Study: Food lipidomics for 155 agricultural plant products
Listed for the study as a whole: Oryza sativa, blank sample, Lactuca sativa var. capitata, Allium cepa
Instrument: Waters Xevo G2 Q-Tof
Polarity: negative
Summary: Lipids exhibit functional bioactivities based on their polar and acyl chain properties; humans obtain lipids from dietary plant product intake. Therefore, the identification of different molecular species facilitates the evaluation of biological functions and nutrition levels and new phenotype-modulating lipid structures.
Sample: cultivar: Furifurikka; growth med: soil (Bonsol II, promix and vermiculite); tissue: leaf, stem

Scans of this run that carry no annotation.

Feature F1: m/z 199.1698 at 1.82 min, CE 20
Top [50-100%] at m/z 166.870; 162.844; 115.972.

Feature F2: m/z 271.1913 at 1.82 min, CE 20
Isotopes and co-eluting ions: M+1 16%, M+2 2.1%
Top [50-100%] at m/z 199.176.

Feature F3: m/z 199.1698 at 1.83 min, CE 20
Top [50-100%] at m/z 199.167.
High [20-50%] at m/z 166.866; 134.206.

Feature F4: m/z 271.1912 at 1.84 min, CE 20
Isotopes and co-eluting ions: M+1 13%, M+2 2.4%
Top [50-100%] at m/z 210.925.

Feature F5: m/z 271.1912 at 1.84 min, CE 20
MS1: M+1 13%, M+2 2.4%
Top [50-100%] at m/z 170.036.

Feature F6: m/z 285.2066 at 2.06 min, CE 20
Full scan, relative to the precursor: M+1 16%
Top [50-100%] at m/z 168.869.

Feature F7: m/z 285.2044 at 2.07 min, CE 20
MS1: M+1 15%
Top [50-100%] at m/z 200.836.

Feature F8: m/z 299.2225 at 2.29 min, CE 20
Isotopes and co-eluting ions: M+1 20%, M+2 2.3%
Top [50-100%] at m/z 299.219; 213.185; 197.277.

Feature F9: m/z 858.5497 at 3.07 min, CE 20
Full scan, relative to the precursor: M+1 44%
Top [50-100%] at m/z 824.538; 347.260; 279.236.
High [20-50%] at m/z 825.560.
Mid [5-20%] at m/z 826.565; 476.279; 365.267; 348.259; 347.279; 280.236.
Low [0-5%] at m/z 858.543; 826.351; 728.415; 643.394; 544.309; 458.241; 367.273; 293.174; 268.197; 180.049; 164.845; 145.049.

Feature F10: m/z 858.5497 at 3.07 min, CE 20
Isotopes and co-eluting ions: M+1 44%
Top [50-100%] at m/z 825.548; 824.545; 347.262; 279.233.
High [20-50%] at m/z 826.543; 365.275; 348.270.
Mid [5-20%] at m/z 858.559; 826.600; 825.664; 824.473; 476.276; 280.236; 223.835; 205.231.
Low [0-5%] at m/z 825.846; 794.562; 784.288; 770.504; 770.459; 643.431; 563.318; 544.300; 525.119; 491.211; 366.386; 366.282; 356.852; 349.265; 345.758; 293.191; 249.174; 211.149; 185.148; 127.074.

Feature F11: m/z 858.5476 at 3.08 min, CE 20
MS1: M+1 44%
Top [50-100%] at m/z 824.548; 347.258.
High [20-50%] at m/z 825.545; 279.233.
Mid [5-20%] at m/z 826.564; 824.771; 770.448; 717.411; 513.916; 365.268; 348.269.
Low [0-5%] at m/z 858.538; 825.443; 824.435; 823.482; 647.661; 562.322; 476.254; 458.266; 366.258; 348.218; 311.219; 311.163; 280.232.

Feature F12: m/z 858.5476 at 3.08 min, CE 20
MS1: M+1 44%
Top [50-100%] at m/z 825.553; 824.549; 347.259; 279.232.
High [20-50%] at m/z 365.265.
Mid [5-20%] at m/z 826.532; 824.622; 349.266; 348.260; 280.245.
Low [0-5%] at m/z 826.609; 770.459; 423.252; 367.261; 366.264; 322.292; 318.245; 303.274; 282.221; 140.007; 113.864.

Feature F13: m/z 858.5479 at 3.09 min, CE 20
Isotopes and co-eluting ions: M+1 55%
Top [50-100%] at m/z 824.547.
High [20-50%] at m/z 826.550; 825.552; 347.259; 279.230.
Mid [5-20%] at m/z 348.351; 348.261.
Low [0-5%] at m/z 824.709; 822.489; 771.475; 714.405; 476.300; 365.269; 311.198; 291.260; 280.234; 267.200.

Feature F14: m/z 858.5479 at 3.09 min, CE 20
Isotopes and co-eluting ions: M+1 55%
Top [50-100%] at m/z 825.553; 824.540; 347.259.
High [20-50%] at m/z 858.554; 365.270; 348.265; 279.233.
Mid [5-20%] at m/z 826.549; 692.745; 545.795; 476.301; 366.268; 280.232; 185.153.
Low [0-5%] at m/z 829.363; 827.878; 827.551; 825.892; 825.435; 783.417; 771.478; 770.447; 599.083; 562.322; 476.252; 436.194; 349.269; 347.227; 306.201; 301.148; 293.699; 293.197; 281.237; 244.893; 196.047; 178.034.

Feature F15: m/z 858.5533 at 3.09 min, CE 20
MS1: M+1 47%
Top [50-100%] at m/z 824.534; 347.254.
High [20-50%] at m/z 825.561; 279.232.
Mid [5-20%] at m/z 858.551; 826.555; 348.265; 280.241; 267.200.
Low [0-5%] at m/z 826.796; 826.597; 562.268; 494.574; 458.290; 365.283; 365.263; 312.190.

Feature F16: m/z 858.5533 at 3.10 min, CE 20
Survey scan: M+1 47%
Top [50-100%] at m/z 824.541; 347.258.
High [20-50%] at m/z 825.569; 825.528; 279.233.
Mid [5-20%] at m/z 366.276; 365.269; 348.263.
Low [0-5%] at m/z 825.737; 770.413; 669.206; 476.265; 458.284; 167.122; 152.997.

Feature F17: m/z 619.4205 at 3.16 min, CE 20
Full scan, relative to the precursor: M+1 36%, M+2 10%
Top [50-100%] at m/z 216.341.

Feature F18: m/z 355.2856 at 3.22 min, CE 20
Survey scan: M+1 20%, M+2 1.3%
Top [50-100%] at m/z 283.271.

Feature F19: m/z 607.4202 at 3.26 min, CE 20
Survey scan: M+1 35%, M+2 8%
Top [50-100%] at m/z 557.878; 420.148; 194.939.
High [20-50%] at m/z 545.993.

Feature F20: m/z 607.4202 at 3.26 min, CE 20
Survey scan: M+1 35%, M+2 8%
Top [50-100%] at m/z 287.762.

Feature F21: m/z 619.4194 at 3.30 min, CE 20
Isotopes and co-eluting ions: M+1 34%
Top [50-100%] at m/z 147.218.

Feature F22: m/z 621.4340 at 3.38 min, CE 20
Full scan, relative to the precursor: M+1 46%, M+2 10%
Top [50-100%] at m/z 178.843.

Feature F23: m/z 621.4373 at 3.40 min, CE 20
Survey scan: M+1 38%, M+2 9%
Top [50-100%] at m/z 250.299.

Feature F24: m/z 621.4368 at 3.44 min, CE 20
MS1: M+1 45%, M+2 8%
Top [50-100%] at m/z 236.937.

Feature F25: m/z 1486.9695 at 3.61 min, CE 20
Top [50-100%] at m/z 743.488.
Mid [5-20%] at m/z 744.481; 742.479; 741.474.
Low [0-5%] at m/z 742.445; 505.253; 255.231.

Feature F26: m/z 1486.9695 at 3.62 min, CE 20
Top [50-100%] at m/z 743.486.
Mid [5-20%] at m/z 744.501; 741.481.
Low [0-5%] at m/z 1486.961; 742.467.

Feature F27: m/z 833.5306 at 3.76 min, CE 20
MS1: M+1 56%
Top [50-100%] at m/z 833.519; 277.220.
High [20-50%] at m/z 279.232; 278.215; 255.234.
Mid [5-20%] at m/z 553.268; 391.220; 280.233; 259.036; 241.009; 152.995.
Low [0-5%] at m/z 571.290; 513.307; 415.232; 415.206; 409.232; 392.218; 391.308; 391.244; 259.024; 256.242; 222.997; 153.002.

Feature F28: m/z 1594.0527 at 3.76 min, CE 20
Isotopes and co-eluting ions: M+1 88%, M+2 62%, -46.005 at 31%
Top [50-100%] at m/z 819.529.
High [20-50%] at m/z 820.531; 773.511; 277.216.
Mid [5-20%] at m/z 819.844; 513.308.
Low [0-5%] at m/z 1549.035; 1548.094; 1508.717; 774.532; 402.468; 277.107.

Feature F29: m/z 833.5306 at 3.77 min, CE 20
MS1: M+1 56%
Top [50-100%] at m/z 833.519; 277.219.
High [20-50%] at m/z 279.234; 278.218.
Mid [5-20%] at m/z 513.303; 391.236; 278.229; 255.242; 241.013; 152.997.
Low [0-5%] at m/z 700.099; 553.285; 495.279; 409.248; 297.038; 280.237; 259.028; 253.095; 222.998.

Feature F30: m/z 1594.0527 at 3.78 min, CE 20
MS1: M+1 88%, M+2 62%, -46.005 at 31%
Top [50-100%] at m/z 819.530.
High [20-50%] at m/z 773.526; 277.214.
Mid [5-20%] at m/z 1549.062; 820.565; 820.520; 513.311; 278.215.
Low [0-5%] at m/z 1548.031; 820.820; 774.544; 513.346; 513.284; 235.077.

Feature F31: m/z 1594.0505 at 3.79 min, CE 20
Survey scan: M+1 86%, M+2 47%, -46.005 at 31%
Top [50-100%] at m/z 820.530; 819.535; 277.196.
High [20-50%] at m/z 819.612; 819.485; 277.231.
Mid [5-20%] at m/z 1568.587; 1548.824; 1548.049; 1534.762; 1406.283; 1373.029; 1151.266; 844.542; 773.507; 301.095; 278.224.
Low [0-5%] at m/z 845.570; 845.449; 821.517; 820.673; 820.144; 513.305; 301.324.

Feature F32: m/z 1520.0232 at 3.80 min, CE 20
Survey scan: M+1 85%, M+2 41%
Top [50-100%] at m/z 745.501.
High [20-50%] at m/z 746.504.
Low [0-5%] at m/z 747.484.

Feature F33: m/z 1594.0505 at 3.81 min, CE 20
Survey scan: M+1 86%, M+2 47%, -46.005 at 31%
Top [50-100%] at m/z 819.529.
High [20-50%] at m/z 277.224.
Mid [5-20%] at m/z 766.550; 513.295; 277.203.
Low [0-5%] at m/z 1549.045; 844.521; 823.839; 820.529.

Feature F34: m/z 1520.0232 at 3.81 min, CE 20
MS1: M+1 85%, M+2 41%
Top [50-100%] at m/z 745.500.
High [20-50%] at m/z 746.506.
Low [0-5%] at m/z 747.500.

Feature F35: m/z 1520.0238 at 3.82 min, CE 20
Top [50-100%] at m/z 745.499.
High [20-50%] at m/z 746.510.
Low [0-5%] at m/z 743.476; 255.222.

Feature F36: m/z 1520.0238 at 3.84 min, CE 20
Top [50-100%] at m/z 745.493.
Mid [5-20%] at m/z 747.530; 746.762; 746.529; 746.486.
Low [0-5%] at m/z 1520.040; 494.593.

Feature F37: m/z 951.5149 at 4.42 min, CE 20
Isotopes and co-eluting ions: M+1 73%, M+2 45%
Top [50-100%] at m/z 951.515; 555.189.
High [20-50%] at m/z 540.167.
Mid [5-20%] at m/z 907.515; 906.514; 905.500; 628.212; 627.209; 626.209; 557.197; 556.194; 554.183; 541.167.
Low [0-5%] at m/z 908.507; 595.171; 568.201; 553.182; 552.187; 551.188; 550.181; 542.170; 498.192; 497.186; 482.161.

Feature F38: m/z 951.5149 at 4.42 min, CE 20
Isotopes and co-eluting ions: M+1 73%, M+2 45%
Top [50-100%] at m/z 951.514.
High [20-50%] at m/z 555.189; 540.166.
Mid [5-20%] at m/z 907.514; 906.514; 905.509; 627.210; 626.204; 557.192; 556.192; 554.181; 541.167.
Low [0-5%] at m/z 908.527; 629.212; 628.207; 596.189; 594.177; 569.209; 568.194; 553.178; 552.195; 551.188; 550.185; 542.169; 498.190; 497.185; 495.170; 482.162.

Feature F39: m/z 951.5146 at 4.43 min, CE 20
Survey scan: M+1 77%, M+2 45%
Top [50-100%] at m/z 951.515.
High [20-50%] at m/z 555.190; 540.167.
Mid [5-20%] at m/z 907.515; 906.510; 905.511; 628.213; 627.209; 626.206; 557.192; 556.191; 554.184; 541.172.
Low [0-5%] at m/z 908.532; 629.220; 609.199; 596.195; 569.199; 568.191; 553.176; 552.202; 551.191; 550.188; 542.167; 539.168; 523.173; 498.186; 497.186; 496.171; 495.170; 482.158.

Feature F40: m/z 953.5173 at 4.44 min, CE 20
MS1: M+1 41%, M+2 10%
Top [50-100%] at m/z 953.518; 951.514.
High [20-50%] at m/z 557.192; 556.192; 555.189.
Mid [5-20%] at m/z 908.522; 907.511; 906.513; 629.216; 628.211; 627.209; 626.205; 554.183; 542.169; 541.165; 540.167.
Low [0-5%] at m/z 909.525; 905.508; 630.218; 596.186; 595.185; 569.209; 568.194; 558.195; 553.181; 552.198; 551.194; 550.189; 543.174; 523.169; 498.179; 497.181; 496.183; 495.169; 483.173; 482.157.
